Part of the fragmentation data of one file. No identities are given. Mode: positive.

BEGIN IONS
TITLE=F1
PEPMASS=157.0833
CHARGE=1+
51.9407 100
138.9485 86
71.9289 80
83.9289 76
55.0172 72
108.9522 50
96.9388 46
84.9311 39
78.0325 38
139.8846 27
END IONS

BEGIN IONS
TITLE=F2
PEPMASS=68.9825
42.0337 100
65.9646 6
42.0581 2
END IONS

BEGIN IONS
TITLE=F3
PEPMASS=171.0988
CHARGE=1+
44.0573 100
53.9467 90
112.1121 84
123.9489 75
98.9441 41
70.0633 38
52.9486 20
142.9077 14
124.9398 14
112.1356 11
END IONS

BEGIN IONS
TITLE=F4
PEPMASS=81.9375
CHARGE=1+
67.0418 100
79.0506 77
41.0383 11
81.9383 7
END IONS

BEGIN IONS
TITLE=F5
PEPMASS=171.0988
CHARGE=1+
52.9479 100
101.9909 69
83.9293 68
86.9442 64
95.0862 61
96.9371 59
108.9567 59
124.8963 55
95.9725 52
53.9476 27
END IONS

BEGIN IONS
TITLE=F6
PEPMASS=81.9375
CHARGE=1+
67.0410 100
40.9876 34
55.9365 29
END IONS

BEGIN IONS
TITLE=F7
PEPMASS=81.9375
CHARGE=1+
40.9880 100
67.0407 47
79.0528 46
79.9421 22
67.0668 2
END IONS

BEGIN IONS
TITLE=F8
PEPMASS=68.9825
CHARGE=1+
41.0381 100
42.0339 94
49.9875 58
40.4942 40
52.9395 36
55.9345 35
65.9652 23
40.8470 17
50.9876 15
42.0578 6
END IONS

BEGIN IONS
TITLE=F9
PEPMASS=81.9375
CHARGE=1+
67.0423 100
41.0384 74
40.9869 24
67.0690 2
41.0687 1
END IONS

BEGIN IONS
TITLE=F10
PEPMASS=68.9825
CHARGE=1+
42.0344 100
40.4930 19
42.0563 6
55.9339 4
END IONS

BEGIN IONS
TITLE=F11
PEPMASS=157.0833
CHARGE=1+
120.9542 100
138.9521 56
94.9446 55
97.0116 52
142.0270 52
52.9470 51
56.9429 45
96.9386 39
84.9339 34
72.9851 30
END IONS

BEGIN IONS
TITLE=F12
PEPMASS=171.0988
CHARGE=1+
93.9729 100
43.0183 72
120.9570 65
68.9810 64
52.9462 54
152.9677 54
97.9364 47
116.9930 26
94.9698 23
124.8970 22
END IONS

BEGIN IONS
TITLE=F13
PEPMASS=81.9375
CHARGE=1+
41.0395 100
67.0405 46
40.9872 23
END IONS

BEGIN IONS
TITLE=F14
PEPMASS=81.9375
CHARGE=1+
41.0389 100
79.0545 20
65.0390 16
81.9384 11
41.0630 4
END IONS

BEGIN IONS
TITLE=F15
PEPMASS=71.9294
71.9297 100
55.9345 69
44.0496 62
42.0339 46
55.9572 32
44.0145 30
55.4072 16
57.0554 14
56.0497 9
53.0389 5
END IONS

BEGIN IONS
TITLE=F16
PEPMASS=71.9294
57.0573 100
55.9350 63
44.0496 63
71.9296 51
55.0540 21
42.0338 17
56.0493 7
54.9641 5
55.4360 2
END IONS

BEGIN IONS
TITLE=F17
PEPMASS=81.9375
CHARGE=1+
42.0421 100
40.9880 96
67.0431 6
END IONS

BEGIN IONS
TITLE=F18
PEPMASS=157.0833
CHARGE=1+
96.9375 100
83.9295 88
84.9356 63
52.9476 56
57.0703 54
67.0029 47
138.9186 32
113.0156 32
40.9614 26
72.9873 26
END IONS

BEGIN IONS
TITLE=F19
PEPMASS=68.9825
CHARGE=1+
41.0384 100
END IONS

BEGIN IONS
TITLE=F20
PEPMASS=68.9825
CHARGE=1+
40.9870 100
41.0391 33
END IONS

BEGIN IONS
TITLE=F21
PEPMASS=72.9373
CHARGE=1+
55.9344 100
72.9374 95
45.0343 11
41.0382 7
45.0524 5
44.9964 5
44.0495 4
56.0491 2
END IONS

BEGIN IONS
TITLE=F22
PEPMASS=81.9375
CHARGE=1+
53.9403 100
53.0392 69
54.0419 46
79.9441 18
53.9658 5
END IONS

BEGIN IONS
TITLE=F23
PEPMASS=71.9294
42.0346 100
55.0541 84
57.0578 35
44.0497 22
56.0490 21
70.0666 18
53.9393 15
55.9577 9
71.9283 9
55.9338 8
END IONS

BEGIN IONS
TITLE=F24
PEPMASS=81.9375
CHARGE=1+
55.9354 100
55.0527 76
77.0399 25
END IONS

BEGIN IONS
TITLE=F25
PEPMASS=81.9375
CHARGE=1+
67.0424 100
40.9879 41
41.0402 17
43.0541 16
67.0669 4
END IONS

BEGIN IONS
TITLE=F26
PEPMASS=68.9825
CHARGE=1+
42.0342 100
43.0299 60
50.9891 35
41.0381 27
43.0542 9
65.9626 8
END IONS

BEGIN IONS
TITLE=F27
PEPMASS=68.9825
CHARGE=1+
42.0348 100
41.0383 38
55.9357 33
62.4817 30
51.9846 24
41.1910 10
41.0978 5
END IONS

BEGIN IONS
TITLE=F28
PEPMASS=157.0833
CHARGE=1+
52.9484 100
138.9513 52
111.9647 47
96.9368 36
83.9294 34
111.9098 26
84.9299 21
72.9859 20
92.9657 16
139.0849 15
END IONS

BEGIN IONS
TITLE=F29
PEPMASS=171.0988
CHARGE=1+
70.0654 100
57.0712 99
98.9439 91
96.9372 74
97.9368 72
94.9738 68
124.8928 62
93.9737 59
137.9617 22
98.9747 7
END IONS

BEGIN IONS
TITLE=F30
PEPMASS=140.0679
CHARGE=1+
54.9466 100
96.0781 93
83.9292 77
121.9543 62
53.0012 18
57.9362 15
122.0542 13
79.9846 13
51.9404 13
98.9822 12
END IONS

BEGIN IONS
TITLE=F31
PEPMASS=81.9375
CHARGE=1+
81.9367 100
55.9345 39
40.9867 18
END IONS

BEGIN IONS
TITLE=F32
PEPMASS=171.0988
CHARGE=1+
97.9364 100
55.0553 64
101.9048 64
143.8984 34
96.9385 34
142.9022 18
END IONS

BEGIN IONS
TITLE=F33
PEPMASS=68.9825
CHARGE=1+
40.4951 100
41.0382 72
42.0342 71
65.9644 49
56.9623 8
40.5217 3
END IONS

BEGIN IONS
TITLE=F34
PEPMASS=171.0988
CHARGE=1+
97.9371 100
96.9360 89
124.8942 79
67.0525 70
72.9362 58
41.0388 41
79.9493 33
120.9573 25
126.8774 19
156.0930 15
END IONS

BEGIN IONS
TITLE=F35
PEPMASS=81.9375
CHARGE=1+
67.0412 100
70.9414 99
55.0412 78
END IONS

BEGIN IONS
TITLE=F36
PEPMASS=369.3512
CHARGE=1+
147.1165 100
369.3480 54
109.1009 53
81.0704 44
175.1479 37
123.1162 32
161.1309 31
149.1314 29
71.0847 26
135.1158 21
END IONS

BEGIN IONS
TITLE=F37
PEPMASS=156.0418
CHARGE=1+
58.0742 100
83.9291 82
96.9327 47
114.9457 42
41.0382 33
120.9489 22
83.9781 3
END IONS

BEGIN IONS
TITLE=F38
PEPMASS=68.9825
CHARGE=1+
40.9874 100
41.0381 14
40.5426 7
END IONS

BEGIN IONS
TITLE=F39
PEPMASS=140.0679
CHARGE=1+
96.0788 100
83.9300 94
54.9474 62
81.0544 50
81.0340 30
95.9746 28
51.9396 24
57.9355 18
64.9503 12
70.0638 12
END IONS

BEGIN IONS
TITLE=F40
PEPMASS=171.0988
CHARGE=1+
94.9737 100
70.0642 42
58.9602 35
124.9451 32
109.9603 31
97.9350 22
57.9341 19
98.9588 18
70.9523 16
53.0443 7
END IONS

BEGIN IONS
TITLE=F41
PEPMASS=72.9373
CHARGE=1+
72.9374 100
55.9347 95
44.9928 12
57.0580 6
45.0157 5
END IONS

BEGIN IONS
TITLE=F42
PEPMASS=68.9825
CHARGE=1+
42.0338 100
41.0386 49
40.0187 35
68.9846 13
END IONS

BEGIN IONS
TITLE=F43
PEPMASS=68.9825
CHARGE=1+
42.0344 100
41.0389 79
40.4938 56
42.9579 46
40.9864 30
45.0291 15
END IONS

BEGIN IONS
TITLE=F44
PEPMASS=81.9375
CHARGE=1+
49.9893 100
40.9871 96
55.0534 55
67.0430 30
END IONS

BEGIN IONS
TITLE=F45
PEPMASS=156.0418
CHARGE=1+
72.9589 100
72.9380 87
109.9591 55
65.9373 46
120.9525 34
98.9352 33
49.9449 23
72.9925 3
END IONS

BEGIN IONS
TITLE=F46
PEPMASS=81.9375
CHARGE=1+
40.9876 100
49.9874 13
41.0380 6
END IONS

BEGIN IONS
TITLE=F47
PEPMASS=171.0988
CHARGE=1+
97.9384 100
89.0369 52
124.8934 38
116.9301 36
128.0624 31
96.9395 25
98.9315 22
82.9395 16
91.0526 15
56.9637 14
END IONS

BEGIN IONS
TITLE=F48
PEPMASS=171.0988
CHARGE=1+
109.1016 100
96.9367 78
97.9386 77
111.0427 73
114.9380 70
71.9513 70
124.8944 38
136.9046 27
58.9597 20
52.9422 14
END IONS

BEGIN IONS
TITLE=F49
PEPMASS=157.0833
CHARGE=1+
67.9349 100
96.9370 90
94.9460 84
83.0609 75
44.0135 36
99.0795 32
51.9408 31
96.9051 29
53.9380 28
87.9446 20
END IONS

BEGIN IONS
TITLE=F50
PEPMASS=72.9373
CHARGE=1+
55.9347 100
72.9375 94
45.0346 18
41.0258 7
44.9916 4
45.0542 3
57.0576 2
END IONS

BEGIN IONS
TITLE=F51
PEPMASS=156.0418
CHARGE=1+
72.0450 100
123.8909 98
70.9591 77
110.0943 40
58.9447 32
76.9266 25
86.9424 23
56.9399 22
83.9304 17
68.9734 13
END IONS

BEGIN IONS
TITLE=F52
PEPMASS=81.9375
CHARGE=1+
54.0322 100
END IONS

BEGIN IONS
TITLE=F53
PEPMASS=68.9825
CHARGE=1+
41.0392 100
40.4940 39
49.9874 21
40.9898 9
END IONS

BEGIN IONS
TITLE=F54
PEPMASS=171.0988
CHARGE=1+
97.9386 100
94.9659 97
125.1079 79
96.9366 75
53.9480 67
126.1261 55
54.9455 47
93.9732 40
83.0854 35
153.0407 27
END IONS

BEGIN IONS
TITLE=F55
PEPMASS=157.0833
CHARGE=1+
83.9296 100
96.9367 67
67.9356 63
52.9462 62
116.9762 58
116.0020 39
94.9439 37
138.9485 27
120.9534 15
117.0203 2
END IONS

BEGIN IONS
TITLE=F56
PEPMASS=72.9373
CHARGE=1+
72.9374 100
55.9348 91
44.9924 13
57.0574 3
45.0340 3
56.9353 3
41.0392 2
42.9998 1
END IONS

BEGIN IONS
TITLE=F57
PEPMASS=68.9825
42.0356 100
42.4194 25
68.9834 19
56.2910 17
55.9335 15
END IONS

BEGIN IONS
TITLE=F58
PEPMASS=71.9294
44.0500 100
57.0574 81
55.9344 52
55.9571 34
55.0544 29
71.9293 28
53.0388 20
55.0175 12
56.0490 12
67.1540 3
END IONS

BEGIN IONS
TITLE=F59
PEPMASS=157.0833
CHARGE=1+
72.9866 100
83.9296 68
96.9379 55
97.9419 44
51.9403 37
138.9633 35
138.9477 34
98.9766 32
58.9598 18
56.9399 15
END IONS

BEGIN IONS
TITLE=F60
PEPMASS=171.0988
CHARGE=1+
80.9462 100
56.9654 63
82.9402 58
95.9710 50
98.9587 25
97.9391 25
94.9769 24
126.8773 22
93.9725 14
51.9402 14
END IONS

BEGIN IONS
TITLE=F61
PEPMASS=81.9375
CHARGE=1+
80.0501 100
41.0387 88
41.0634 11
80.0762 6
END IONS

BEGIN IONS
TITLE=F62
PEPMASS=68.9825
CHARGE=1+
41.0383 100
42.0469 32
42.0352 22
41.0624 7
END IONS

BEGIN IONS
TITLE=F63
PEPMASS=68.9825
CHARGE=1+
41.0386 100
40.4944 92
42.0346 27
65.9654 17
40.5171 4
END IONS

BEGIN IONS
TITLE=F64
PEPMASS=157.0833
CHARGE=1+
96.9369 100
78.9855 45
56.9646 40
83.9287 36
70.9428 34
138.9505 24
55.0558 23
92.9678 13
41.0380 11
97.9514 10
END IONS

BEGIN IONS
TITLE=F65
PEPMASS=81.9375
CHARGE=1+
40.9875 100
77.0389 53
79.9425 50
53.0377 37
END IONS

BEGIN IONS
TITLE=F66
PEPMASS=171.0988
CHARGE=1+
97.9405 100
73.0297 56
126.1321 46
53.9490 36
93.9717 26
97.0487 22
52.9481 20
140.9101 16
44.0498 14
97.0604 11
END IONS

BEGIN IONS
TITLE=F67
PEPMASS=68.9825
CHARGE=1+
40.0177 100
41.1996 63
52.9408 44
41.0378 13
66.4094 6
42.0312 5
END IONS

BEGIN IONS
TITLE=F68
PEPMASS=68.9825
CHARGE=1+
41.0400 100
42.0352 28
40.4942 22
41.0646 3
END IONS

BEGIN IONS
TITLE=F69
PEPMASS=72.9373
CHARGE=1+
72.9373 100
55.9347 70
44.9925 18
45.0338 5
41.0129 2
42.0344 2
57.0561 2
43.9827 2
END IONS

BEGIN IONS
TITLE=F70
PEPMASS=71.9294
44.0501 100
56.0493 84
55.9348 75
55.9578 54
43.9538 45
42.0342 40
44.0139 33
71.9303 25
55.0539 23
57.0560 19
END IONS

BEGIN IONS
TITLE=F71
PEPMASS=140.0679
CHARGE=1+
54.9473 100
83.9309 82
95.9728 71
96.0790 67
121.9522 43
79.9839 39
98.9356 28
57.9335 27
67.9347 23
140.0655 16
END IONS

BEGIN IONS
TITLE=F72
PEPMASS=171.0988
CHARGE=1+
93.9757 100
53.9474 82
98.9343 60
73.0291 48
124.8943 41
96.9388 34
97.9359 32
58.0646 28
44.0219 27
80.9447 23
END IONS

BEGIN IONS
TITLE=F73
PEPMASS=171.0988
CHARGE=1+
68.9331 100
96.9389 88
116.9301 85
97.9378 72
52.9469 59
86.9449 55
124.8956 40
72.9339 34
84.0829 31
72.9867 13
END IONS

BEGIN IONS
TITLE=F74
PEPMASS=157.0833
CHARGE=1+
96.9361 100
72.9849 71
55.0541 57
138.9615 55
43.0558 50
94.9460 48
83.9292 44
87.9278 19
51.9392 12
88.9970 6
END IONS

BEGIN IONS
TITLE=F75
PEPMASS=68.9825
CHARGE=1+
41.0396 100
52.9378 60
49.8207 54
49.8319 8
END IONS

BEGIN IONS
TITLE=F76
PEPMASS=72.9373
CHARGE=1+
72.9374 100
55.9347 89
44.9935 13
45.0345 4
55.0508 2
41.0139 2
END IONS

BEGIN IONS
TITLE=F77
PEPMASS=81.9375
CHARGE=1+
55.9347 100
53.0386 45
55.0545 21
40.9863 11
END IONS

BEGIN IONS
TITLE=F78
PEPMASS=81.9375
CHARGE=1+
54.0471 100
53.0400 86
55.9341 38
54.0702 6
54.0848 4
53.0684 3
END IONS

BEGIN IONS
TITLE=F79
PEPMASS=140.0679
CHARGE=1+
54.9473 100
83.9302 89
96.0785 50
122.9463 19
140.0685 18
121.9525 18
111.0113 14
67.9337 13
50.9531 12
94.9424 11
END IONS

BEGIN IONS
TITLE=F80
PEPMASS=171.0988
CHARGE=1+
93.9665 100
78.9501 81
97.9391 72
96.9402 54
110.9501 43
112.9236 40
124.9390 28
55.0560 17
52.9375 14
94.9765 13
END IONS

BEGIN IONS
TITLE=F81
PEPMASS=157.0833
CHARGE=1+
83.9297 100
96.9366 89
72.9860 55
67.9332 41
52.9457 40
56.9422 38
51.9400 34
120.9527 31
138.9184 27
138.9651 21
END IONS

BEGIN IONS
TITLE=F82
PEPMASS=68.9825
42.0348 100
END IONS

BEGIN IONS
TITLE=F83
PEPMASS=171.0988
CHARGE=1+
97.9361 100
96.9381 76
82.9984 71
102.9970 35
86.0604 35
55.0533 9
98.0649 3
103.0379 2
END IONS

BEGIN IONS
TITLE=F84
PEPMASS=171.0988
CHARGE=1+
93.9676 100
80.9450 99
94.9784 98
83.0840 82
84.9603 74
114.9788 42
57.9348 26
53.9474 24
82.9563 21
97.9348 20
END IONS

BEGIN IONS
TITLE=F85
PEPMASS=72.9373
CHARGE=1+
72.9373 100
55.9350 83
44.9925 11
45.0348 7
43.0182 4
58.0609 2
57.0556 1
43.9837 1
END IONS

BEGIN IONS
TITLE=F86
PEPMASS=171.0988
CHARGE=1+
91.0312 100
98.9353 87
97.9371 73
124.9446 59
171.0963 57
80.9477 48
78.9418 36
67.0534 31
86.9428 30
94.9732 27
END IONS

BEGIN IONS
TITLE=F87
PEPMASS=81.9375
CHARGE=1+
41.0384 100
40.9885 94
67.0388 29
41.0633 3
END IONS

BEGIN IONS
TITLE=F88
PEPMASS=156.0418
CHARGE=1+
67.9348 100
55.0548 83
110.0979 60
82.9422 60
98.0965 56
52.9409 45
56.0502 42
63.9424 36
114.9499 31
83.9272 20
END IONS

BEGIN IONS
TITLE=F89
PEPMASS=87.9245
46.9880 100
42.0340 73
72.9363 60
44.0503 32
56.9640 24
55.9339 19
55.9564 15
56.9342 8
47.0107 3
END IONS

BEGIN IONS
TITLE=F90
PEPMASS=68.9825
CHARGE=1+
42.0343 100
41.0395 34
52.9407 23
65.9657 13
42.0647 2
41.0609 2
52.9667 1
END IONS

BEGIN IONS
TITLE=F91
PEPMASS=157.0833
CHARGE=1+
83.9296 100
120.9525 82
43.0547 66
95.0833 35
138.9486 29
84.9355 26
96.9387 26
116.9735 25
100.9310 24
94.9251 24
END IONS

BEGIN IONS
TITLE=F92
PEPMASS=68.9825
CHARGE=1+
40.9870 100
END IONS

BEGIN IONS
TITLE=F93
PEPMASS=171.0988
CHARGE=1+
96.9373 100
53.9474 87
93.9706 79
56.0495 69
137.9624 27
94.9739 9
94.0022 5
56.0799 3
END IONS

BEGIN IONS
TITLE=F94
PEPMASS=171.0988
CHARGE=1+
66.9638 100
92.9671 98
124.9164 81
115.0347 66
98.9626 44
124.9539 25
98.9414 19
94.9720 12
66.9945 5
END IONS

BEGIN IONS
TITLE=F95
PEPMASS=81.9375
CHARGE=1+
41.0387 100
67.0434 81
53.0394 75
40.9870 62
END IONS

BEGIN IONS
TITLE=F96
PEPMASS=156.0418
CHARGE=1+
51.9408 100
43.0549 61
156.0384 55
55.9327 37
85.0649 35
120.9512 19
137.9778 18
67.9579 15
100.9302 15
52.9479 10
END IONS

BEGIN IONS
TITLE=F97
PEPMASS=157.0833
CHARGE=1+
120.9522 100
138.9489 97
83.9290 90
138.9611 76
52.9480 50
96.9368 49
56.9647 46
49.9456 45
41.0384 26
55.0556 26
END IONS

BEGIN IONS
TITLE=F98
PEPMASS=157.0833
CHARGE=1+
83.9296 100
120.9525 91
138.9583 82
51.9388 56
56.9432 55
72.9858 43
56.9641 36
116.9755 30
52.9486 27
96.9355 25
END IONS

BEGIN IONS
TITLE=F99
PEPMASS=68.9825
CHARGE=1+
42.0356 100
41.0399 58
40.9867 5
41.0650 3
END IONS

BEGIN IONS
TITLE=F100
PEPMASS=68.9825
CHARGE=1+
42.0334 100
43.0540 51
65.9655 47
40.7820 26
END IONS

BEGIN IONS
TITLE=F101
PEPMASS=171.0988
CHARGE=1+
97.9377 100
94.9737 58
57.0349 56
96.9359 55
116.9316 19
92.9626 18
41.0381 16
80.9443 13
53.9474 12
93.0679 12
END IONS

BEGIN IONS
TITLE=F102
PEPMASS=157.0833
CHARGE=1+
52.9475 100
138.9505 54
83.9282 48
84.9384 46
72.9861 41
82.9798 41
74.9335 38
111.9190 38
120.9502 26
97.9356 25
END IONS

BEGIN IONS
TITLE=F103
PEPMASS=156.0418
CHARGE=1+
100.9685 100
81.9974 65
71.9272 56
83.9297 55
85.9301 49
51.9397 43
68.9351 38
52.9454 36
82.9428 31
43.0516 29
END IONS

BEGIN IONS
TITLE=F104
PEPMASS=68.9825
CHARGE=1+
65.9638 100
42.0344 70
51.9406 59
41.0399 37
END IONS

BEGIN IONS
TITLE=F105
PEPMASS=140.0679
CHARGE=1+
96.0778 100
83.9299 93
54.9466 75
51.9391 61
98.9354 51
55.9448 36
82.0610 27
122.9501 18
57.9346 17
83.9490 15
END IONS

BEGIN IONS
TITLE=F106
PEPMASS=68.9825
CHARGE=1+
41.0203 100
42.0329 43
68.9837 24
42.3505 13
END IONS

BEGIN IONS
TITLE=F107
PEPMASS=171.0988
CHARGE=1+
97.9379 100
94.9738 63
67.9640 60
93.9653 48
139.8842 44
79.9531 43
43.0538 39
96.9375 35
52.9485 33
124.9451 27
END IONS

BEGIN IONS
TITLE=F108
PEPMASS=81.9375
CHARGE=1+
54.0413 100
41.0388 68
77.0396 61
40.0291 57
END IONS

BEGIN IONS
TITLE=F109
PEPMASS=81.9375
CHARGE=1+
40.9866 100
END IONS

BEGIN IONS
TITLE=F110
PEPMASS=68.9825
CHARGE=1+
49.9884 100
42.0337 86
41.0517 33
END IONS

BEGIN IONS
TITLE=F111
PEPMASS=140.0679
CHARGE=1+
54.9477 100
83.9290 65
96.0783 54
140.0663 51
81.0527 22
57.9337 15
67.9343 13
52.9999 12
121.9502 11
53.9473 10
END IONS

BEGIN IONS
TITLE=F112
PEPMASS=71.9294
71.9296 100
55.0545 80
44.0495 69
57.0565 56
55.9339 39
56.0489 30
70.0654 22
53.3800 14
42.0338 8
42.3373 1
END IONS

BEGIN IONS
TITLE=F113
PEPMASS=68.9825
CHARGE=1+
42.0340 100
40.4941 66
65.9653 37
41.0397 28
40.9867 21
END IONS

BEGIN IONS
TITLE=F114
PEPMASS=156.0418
43.0543 100
72.9365 95
107.9527 61
67.9342 51
51.9385 38
114.9435 28
71.0476 21
112.0544 19
72.9656 3
END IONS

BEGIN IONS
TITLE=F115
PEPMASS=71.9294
57.0577 100
71.9291 50
44.0502 43
55.0550 36
55.9576 23
56.0487 18
42.0343 17
55.9336 14
60.9739 7
40.1054 7
END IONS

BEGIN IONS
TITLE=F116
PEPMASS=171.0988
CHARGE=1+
94.9737 100
97.9386 92
95.9719 61
127.0551 52
52.9396 41
53.9485 35
126.1283 32
96.9400 30
124.9426 12
43.0219 10
END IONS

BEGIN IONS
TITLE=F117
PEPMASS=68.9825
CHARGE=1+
42.0339 100
49.9874 81
41.0378 10
42.0622 3
50.0160 3
END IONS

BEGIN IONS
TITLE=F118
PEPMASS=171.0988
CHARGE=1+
97.9408 100
93.9736 69
94.9735 43
84.9560 36
78.9494 21
53.9465 18
155.8594 14
43.0548 13
87.9306 7
52.9476 3
END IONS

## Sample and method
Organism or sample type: Homo sapiens
MS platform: 6545 Q-TOF LC/MS
Data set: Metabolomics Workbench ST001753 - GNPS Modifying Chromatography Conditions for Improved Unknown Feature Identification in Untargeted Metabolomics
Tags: GNPS
MassIVE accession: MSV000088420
